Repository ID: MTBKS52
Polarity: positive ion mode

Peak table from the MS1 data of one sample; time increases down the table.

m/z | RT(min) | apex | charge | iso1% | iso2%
604.659 | 17.83 | 2.6e1 | - | - | -
127.969 | 17.83 | 2.4e1 | - | - | -
129.960 | 17.83 | 1.6e1 | - | - | -
199.986 | 17.85 | 3.1e1 | - | - | -
341.921 | 17.86 | 4.6e1 | - | - | -
108.963 | 17.86 | 2.5e1 | - | - | -
446.709 | 17.87 | 2.6e1 | - | - | -
509.710 | 17.87 | 1.3e1 | - | - | -
458.733 | 17.88 | 4.2e1 | - | - | -
426.752 | 17.88 | 3.1e1 | - | - | -
516.736 | 17.88 | 2.9e1 | - | - | -
314.810 | 17.88 | 2.6e1 | - | - | -
413.736 | 17.88 | 2.5e1 | - | - | -
513.674 | 17.88 | 1.9e1 | - | - | -
130.011 | 17.88 | 1.6e1 | - | - | -
190.980 | 17.88 | 1.0e1 | - | - | -
397.744 | 17.88 | 3.9e1 | - | - | -
546.645 | 17.88 | 2.6e1 | - | - | -
214.889 | 17.88 | 2.5e1 | - | - | -
351.837 | 17.88 | 1.6e1 | - | - | -
429.733 | 17.89 | 4.1e1 | - | - | -
293.858 | 17.89 | 3.6e1 | - | - | -
174.957 | 17.89 | 3.1e1 | - | - | -
217.867 | 17.89 | 3.1e1 | - | - | -
520.715 | 17.90 | 2.0e1 | - | - | -
224.996 | 17.90 | 1.2e1 | - | - | -
699.537 | 17.90 | 9.1e0 | - | - | -
153.003 | 17.91 | 2.5e1 | - | - | -
475.733 | 17.91 | 2.0e1 | - | - | -
199.984 | 17.92 | 3.7e1 | - | - | -
291.864 | 17.92 | 1.5e1 | - | - | -
270.885 | 17.93 | 4.9e1 | - | - | -
287.889 | 17.93 | 4.8e1 | - | - | -
110.521 | 17.93 | 2.8e1 | - | - | -
494.809 | 17.93 | 2.7e1 | - | - | -
538.717 | 17.93 | 1.1e1 | - | - | -
299.905 | 17.94 | 3.7e1 | - | - | -
201.011 | 17.94 | 2.2e1 | - | - | -
273.891 | 17.94 | 1.4e1 | - | - | -
492.725 | 17.94 | 1.3e1 | - | - | -
148.472 | 17.94 | 1.2e1 | - | - | -
143.959 | 17.94 | 3.5e1 | - | - | -
262.865 | 17.94 | 2.3e1 | - | - | -
180.992 | 17.94 | 1.6e1 | - | - | -
409.782 | 17.94 | 8.8e0 | - | - | -
156.969 | 17.95 | 4.2e1 | - | - | -
110.518 | 17.95 | 3.3e1 | - | - | -
263.864 | 17.95 | 2.1e1 | - | - | -
648.597 | 17.95 | 1.4e1 | - | - | -
122.965 | 17.96 | 9.1e0 | - | - | -
143.964 | 17.97 | 3.3e1 | - | - | -
472.768 | 17.97 | 1.2e1 | - | - | -
145.933 | 17.98 | 3.1e1 | - | - | -
133.972 | 17.98 | 2.4e1 | - | - | -
223.989 | 17.98 | 2.2e1 | - | - | -
187.958 | 17.98 | 1.9e1 | - | - | -
199.992 | 17.98 | 1.9e1 | - | - | -
149.954 | 17.99 | 3.0e1 | - | - | -
408.791 | 17.99 | 2.5e1 | - | - | -
185.917 | 17.99 | 2.1e1 | - | - | -
125.967 | 17.99 | 1.8e1 | - | - | -
136.464 | 17.99 | 1.7e1 | - | - | -
225.894 | 17.99 | 1.5e1 | - | - | -
322.355 | 17.99 | 1.0e1 | - | - | -
455.764 | 17.99 | 3.4e1 | - | - | -
350.864 | 17.99 | 3.0e1 | - | - | -
340.842 | 17.99 | 1.4e1 | - | - | -
503.749 | 18.00 | 2.2e1 | - | - | -
125.471 | 18.00 | 1.9e1 | - | - | -
351.870 | 18.00 | 1.8e1 | - | - | -
206.433 | 18.00 | 1.7e1 | - | - | -
300.903 | 18.00 | 1.4e1 | - | - | -
386.824 | 18.01 | 2.4e1 | - | - | -
410.765 | 18.01 | 2.2e1 | - | - | -
127.457 | 18.01 | 1.7e1 | - | - | -
402.824 | 18.01 | 1.7e1 | - | - | -
414.742 | 18.02 | 4.6e1 | - | - | -
350.871 | 18.02 | 2.7e1 | - | - | -
140.957 | 18.02 | 2.5e1 | - | - | -
109.021 | 18.02 | 1.8e1 | - | - | -
232.951 | 18.02 | 1.3e1 | - | - | -
194.922 | 18.02 | 1.3e1 | - | - | -
173.954 | 18.02 | 1.2e1 | - | - | -
210.925 | 18.03 | 4.8e1 | - | - | -
300.898 | 18.03 | 2.2e1 | - | - | -
155.991 | 18.03 | 2.1e1 | - | - | -
484.795 | 18.03 | 1.4e1 | - | - | -
231.909 | 18.03 | 1.1e1 | - | - | -
309.844 | 18.04 | 2.6e1 | - | - | -
125.471 | 18.04 | 1.9e1 | - | - | -
131.973 | 18.04 | 1.7e1 | - | - | -
191.927 | 18.04 | 1.5e1 | - | - | -
176.969 | 18.04 | 1.3e1 | - | - | -
490.727 | 18.04 | 1.0e1 | - | - | -
575.674 | 18.04 | 8.9e0 | - | - | -
153.001 | 18.05 | 2.1e1 | - | - | -
287.887 | 18.05 | 3.5e1 | - | - | -
451.793 | 18.05 | 1.8e1 | - | - | -
134.476 | 18.05 | 1.7e1 | - | - | -
348.872 | 18.05 | 8.7e0 | - | - | -
235.955 | 18.06 | 1.4e1 | - | - | -
127.968 | 18.06 | 1.1e1 | - | - | -
403.797 | 18.06 | 9.1e0 | - | - | -
497.722 | 18.06 | 9.1e0 | - | - | -
310.849 | 18.07 | 4.3e1 | - | - | -
305.868 | 18.07 | 4.1e1 | - | - | -
386.829 | 18.07 | 3.1e1 | - | - | -
149.958 | 18.07 | 2.1e1 | - | - | -
236.946 | 18.08 | 2.5e1 | - | - | -
308.861 | 18.08 | 1.4e1 | - | - | -
186.424 | 18.08 | 9.9e0 | - | - | -
492.733 | 18.08 | 9.9e0 | - | - | -
275.887 | 18.09 | 3.8e1 | - | - | -
303.881 | 18.09 | 3.3e1 | - | - | -
223.914 | 18.09 | 1.9e1 | - | - | -
416.749 | 18.09 | 1.5e1 | - | - | -
160.970 | 18.09 | 1.3e1 | - | - | -
165.448 | 18.10 | 3.2e1 | - | - | -
241.390 | 18.10 | 1.4e1 | - | - | -
332.881 | 18.10 | 1.2e1 | - | - | -
140.999 | 18.10 | 1.1e1 | - | - | -
369.755 | 18.10 | 9.1e0 | - | - | -
129.948 | 18.10 | 1.2e1 | - | - | -
137.992 | 18.10 | 9.1e0 | - | - | -
145.938 | 18.11 | 3.8e1 | - | - | -
127.455 | 18.11 | 1.2e1 | - | - | -
415.750 | 18.12 | 1.5e1 | - | - | -
490.736 | 18.12 | 1.2e1 | - | - | -
136.465 | 18.13 | 1.2e1 | - | - | -
408.784 | 18.14 | 3.4e1 | - | - | -
149.954 | 18.14 | 2.0e1 | - | - | -
236.947 | 18.14 | 1.9e1 | - | - | -
299.850 | 18.14 | 1.3e1 | - | - | -
112.958 | 18.15 | 3.3e1 | - | - | -
115.964 | 18.16 | 3.6e1 | - | - | -
126.970 | 18.16 | 1.6e1 | - | - | -
144.936 | 18.16 | 1.5e1 | - | - | -
607.652 | 18.16 | 1.1e1 | - | - | -
275.891 | 18.16 | 2.7e1 | - | - | -
270.890 | 18.16 | 1.0e1 | - | - | -
293.848 | 18.17 | 4.5e1 | - | - | -
174.451 | 18.17 | 9.1e0 | - | - | -
338.846 | 18.18 | 4.3e1 | - | - | -
363.797 | 18.18 | 2.4e1 | - | - | -
560.668 | 18.18 | 1.0e1 | - | - | -
304.891 | 18.19 | 1.8e1 | - | - | -
217.865 | 18.19 | 1.1e1 | - | - | -
203.397 | 18.20 | 1.0e1 | - | - | -
152.998 | 18.20 | 9.4e0 | - | - | -
112.959 | 18.21 | 3.6e1 | - | - | -
183.986 | 18.21 | 1.4e1 | - | - | -
263.866 | 18.21 | 3.7e1 | - | - | -
140.954 | 18.21 | 1.5e1 | - | - | -
100.509 | 18.21 | 1.5e1 | - | - | -
145.957 | 18.24 | 2.1e1 | - | - | -
256.891 | 18.24 | 1.9e1 | - | - | -
117.965 | 18.24 | 1.2e1 | - | - | -
131.969 | 18.25 | 2.2e1 | - | - | -
117.940 | 18.25 | 2.0e1 | - | - | -
144.985 | 18.25 | 1.5e1 | - | - | -
244.866 | 18.27 | 1.9e1 | - | - | -
304.888 | 18.27 | 1.3e1 | - | - | -
108.962 | 18.27 | 1.0e1 | - | - | -
262.866 | 18.27 | 1.4e1 | - | - | -
509.719 | 18.27 | 1.1e1 | - | - | -
277.862 | 18.27 | 1.0e1 | - | - | -
115.968 | 18.30 | 4.4e1 | - | - | -
131.974 | 18.31 | 1.7e1 | - | - | -
163.943 | 18.33 | 1.4e1 | - | - | -
157.998 | 18.33 | 1.0e1 | - | - | -
420.785 | 18.34 | 1.0e1 | - | - | -
195.920 | 18.38 | 1.3e1 | - | - | -
363.783 | 18.38 | 2.2e1 | - | - | -
276.896 | 18.38 | 1.7e1 | - | - | -
126.964 | 18.38 | 1.2e1 | - | - | -
311.860 | 18.38 | 9.7e0 | - | - | -
117.939 | 18.39 | 3.1e1 | - | - | -
101.967 | 18.39 | 1.1e1 | - | - | -
410.767 | 18.39 | 1.1e1 | - | - | -
318.803 | 18.40 | 1.2e1 | - | - | -
421.796 | 18.40 | 9.2e0 | - | - | -
186.961 | 18.41 | 4.4e1 | - | - | -
408.794 | 18.42 | 2.1e1 | - | - | -
275.886 | 18.42 | 2.0e1 | - | - | -
303.883 | 18.43 | 1.7e1 | - | - | -
154.967 | 18.44 | 1.8e1 | - | - | -
256.902 | 18.44 | 1.1e1 | - | - | -
408.780 | 18.45 | 1.8e1 | - | - | -
193.923 | 18.46 | 3.6e1 | - | - | -
276.893 | 18.46 | 1.4e1 | - | - | -
135.947 | 18.47 | 2.8e1 | - | - | -
111.971 | 18.47 | 2.3e1 | - | - | -
262.864 | 18.47 | 1.3e1 | - | - | -
338.851 | 18.48 | 2.8e1 | - | - | -
112.959 | 18.48 | 1.9e1 | - | - | -
126.961 | 18.49 | 9.5e0 | - | - | -
159.972 | 18.50 | 2.6e1 | - | - | -
310.845 | 18.50 | 1.3e1 | - | - | -
339.845 | 18.50 | 1.2e1 | - | - | -
140.995 | 18.53 | 1.3e1 | - | - | -
114.964 | 18.54 | 2.5e1 | - | - | -
408.787 | 18.54 | 2.0e1 | - | - | -
414.748 | 18.54 | 1.9e1 | - | - | -
193.926 | 18.55 | 3.2e1 | - | - | -
262.857 | 18.55 | 1.1e1 | - | - | -
142.963 | 18.56 | 4.8e1 | - | - | -
310.852 | 18.56 | 2.2e1 | - | - | -
146.936 | 18.56 | 1.9e1 | - | - | -
236.943 | 18.56 | 1.4e1 | - | - | -
210.927 | 18.58 | 1.0e1 | - | - | -
145.935 | 18.59 | 4.3e1 | - | - | -
159.966 | 18.59 | 2.3e1 | - | - | -
101.964 | 18.59 | 1.0e1 | - | - | -
408.792 | 18.60 | 2.1e1 | - | - | -
414.743 | 18.60 | 2.0e1 | - | - | -
287.892 | 18.62 | 1.5e1 | - | - | -
139.022 | 18.62 | 9.1e0 | - | - | -
107.954 | 18.63 | 2.0e1 | - | - | -
235.871 | 18.63 | 1.9e1 | - | - | -
115.964 | 18.63 | 9.2e0 | - | - | -
159.970 | 18.65 | 2.9e1 | - | - | -
146.940 | 18.65 | 2.9e1 | - | - | -
453.788 | 18.65 | 1.0e1 | - | - | -
186.959 | 18.67 | 3.8e1 | - | - | -
137.966 | 18.68 | 1.0e1 | - | - | -
143.963 | 18.70 | 4.2e1 | - | - | -
246.863 | 18.71 | 2.8e1 | - | - | -
193.928 | 18.71 | 2.3e1 | - | - | -
112.960 | 18.71 | 9.6e0 | - | - | -
101.969 | 18.71 | 9.1e0 | - | - | -
241.890 | 18.72 | 2.5e1 | - | - | -
100.934 | 18.72 | 2.2e1 | - | - | -
195.920 | 18.72 | 1.1e1 | - | - | -
146.943 | 18.73 | 3.0e1 | - | - | -
263.867 | 18.73 | 2.2e1 | - | - | -
210.923 | 18.73 | 9.1e0 | - | - | -
281.055 | 18.73 | 8.9e0 | - | - | -
135.949 | 18.74 | 4.0e1 | - | - | -
193.922 | 18.74 | 2.1e1 | - | - | -
156.965 | 18.74 | 9.1e0 | - | - | -
114.970 | 18.75 | 1.5e1 | - | - | -
408.794 | 18.76 | 1.8e1 | - | - | -
186.960 | 18.77 | 3.6e1 | - | - | -
154.969 | 18.78 | 1.4e1 | - | - | -
116.948 | 18.78 | 9.2e0 | - | - | -
408.782 | 18.79 | 2.1e1 | - | - | -
163.940 | 18.80 | 1.8e1 | - | - | -
156.968 | 18.80 | 1.3e1 | - | - | -
145.956 | 18.82 | 2.3e1 | - | - | -
303.879 | 18.82 | 1.0e1 | - | - | -
159.969 | 18.84 | 1.9e1 | - | - | -
154.967 | 18.86 | 1.1e1 | - | - | -
182.970 | 18.87 | 2.3e1 | - | - | -
135.946 | 18.89 | 4.6e1 | 1 | 13 | -
112.956 | 18.89 | 8.8e0 | - | - | -
263.872 | 18.93 | 1.7e1 | - | - | -
193.922 | 18.93 | 1.4e1 | - | - | -
163.943 | 18.93 | 2.5e1 | - | - | -
258.884 | 18.94 | 2.8e1 | - | - | -
262.865 | 18.95 | 1.2e1 | - | - | -
186.959 | 18.97 | 3.1e1 | - | - | -
146.940 | 18.98 | 2.7e1 | - | - | -
142.964 | 18.99 | 3.4e1 | - | - | -
111.972 | 18.99 | 8.8e0 | - | - | -
130.967 | 19.00 | 4.3e1 | - | - | -
159.965 | 19.02 | 1.6e1 | - | - | -
100.932 | 19.03 | 1.0e1 | - | - | -
140.999 | 19.04 | 9.1e0 | - | - | -
263.871 | 19.05 | 1.8e1 | - | - | -
246.862 | 19.05 | 1.4e1 | - | - | -
112.955 | 19.05 | 8.8e0 | - | - | -
182.970 | 19.06 | 1.7e1 | - | - | -
414.751 | 19.07 | 1.3e1 | - | - | -
193.923 | 19.08 | 1.7e1 | - | - | -
156.968 | 19.08 | 1.1e1 | - | - | -
408.787 | 19.11 | 1.3e1 | - | - | -
136.957 | 19.11 | 1.2e1 | - | - | -
235.878 | 19.13 | 1.5e1 | - | - | -
258.886 | 19.15 | 2.3e1 | - | - | -
262.859 | 19.16 | 1.9e1 | - | - | -
115.940 | 19.21 | 1.0e1 | - | - | -
186.961 | 19.22 | 3.2e1 | - | - | -
241.886 | 19.22 | 2.4e1 | - | - | -
101.963 | 19.23 | 1.1e1 | - | - | -
195.913 | 19.25 | 1.2e1 | - | - | -
143.963 | 19.26 | 4.7e1 | - | - | -
146.942 | 19.26 | 2.7e1 | - | - | -
114.969 | 19.27 | 1.6e1 | - | - | -
135.949 | 19.30 | 4.4e1 | - | - | -
193.919 | 19.31 | 1.4e1 | - | - | -
107.952 | 19.31 | 3.2e1 | - | - | -
142.964 | 19.31 | 1.8e1 | - | - | -
275.889 | 19.31 | 1.0e1 | - | - | -
241.880 | 19.32 | 1.5e1 | - | - | -
262.858 | 19.32 | 1.5e1 | - | - | -
193.925 | 19.36 | 1.2e1 | - | - | -
116.955 | 19.37 | 1.2e1 | - | - | -
241.886 | 19.38 | 1.6e1 | - | - | -
241.886 | 19.41 | 1.6e1 | - | - | -
114.962 | 19.42 | 1.0e1 | - | - | -
146.939 | 19.43 | 2.4e1 | - | - | -
262.862 | 19.45 | 1.5e1 | - | - | -
